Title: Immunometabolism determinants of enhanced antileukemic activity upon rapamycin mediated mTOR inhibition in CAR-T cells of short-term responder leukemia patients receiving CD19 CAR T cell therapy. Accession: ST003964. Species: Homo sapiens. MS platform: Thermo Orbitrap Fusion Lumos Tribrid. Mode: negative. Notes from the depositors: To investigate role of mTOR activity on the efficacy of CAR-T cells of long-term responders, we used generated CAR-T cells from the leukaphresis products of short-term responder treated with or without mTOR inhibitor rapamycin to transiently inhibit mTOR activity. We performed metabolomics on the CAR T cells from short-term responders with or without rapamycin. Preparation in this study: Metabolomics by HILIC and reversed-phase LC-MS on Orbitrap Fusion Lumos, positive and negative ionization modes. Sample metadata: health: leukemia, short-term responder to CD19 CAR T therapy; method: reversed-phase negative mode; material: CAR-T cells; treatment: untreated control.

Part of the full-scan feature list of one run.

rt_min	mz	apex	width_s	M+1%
11.93	311.1501	2.3e5	8	-
11.93	237.1131	2.3e5	5	-
11.93	265.1079	8.2e4	3	-
11.94	295.1551	3.5e5	5	-
11.94	238.0847	1.7e5	4	-
11.94	283.1549	1.5e5	57	-
11.94	118.9266	1.1e5	4	-
11.94	223.1340	8.1e4	2	-
11.95	129.9364	1.4e5	152	-
11.96	243.0065	3.6e5	68	-
11.96	200.9980	2.6e5	71	-
11.96	245.0229	1.1e5	66	-
11.96	163.0015	8.3e4	20	-
11.96	489.2706	8.0e4	12	-
11.96	163.8975	7.8e4	130	-
11.96	521.2598	7.7e4	6	-
11.96	590.2374	7.6e4	3	-
11.97	208.9843	5.0e5	21	-
11.97	181.9740	9.7e4	4	-
11.97	309.1714	8.5e4	3	-
11.97	359.2075	7.7e4	18	-
11.98	167.0714	1.2e5	7	-
11.98	294.9835	1.1e5	34	-
11.99	211.0975	3.1e5	7	-
11.99	253.0301	7.8e4	4	-
12.00	237.0356	1.9e5	35	-
12.00	329.0255	7.6e4	38	-
12.01	167.0126	9.0e4	46	-
12.02	299.0926	9.0e4	2	-
12.03	167.1078	1.1e5	8	-
12.03	287.1499	9.3e4	6	-
12.04	237.1109	4.5e5	4	-
12.04	216.9928	2.2e5	30	-
12.04	197.1183	1.2e5	4	-
12.04	173.1183	1.1e5	4	-
12.04	298.1743	9.8e4	9	-
12.04	355.1761	9.6e4	44	-
12.04	151.0012	9.4e4	39	-
12.05	180.9895	7.5e5	48	-
12.05	176.9979	5.3e5	22	-
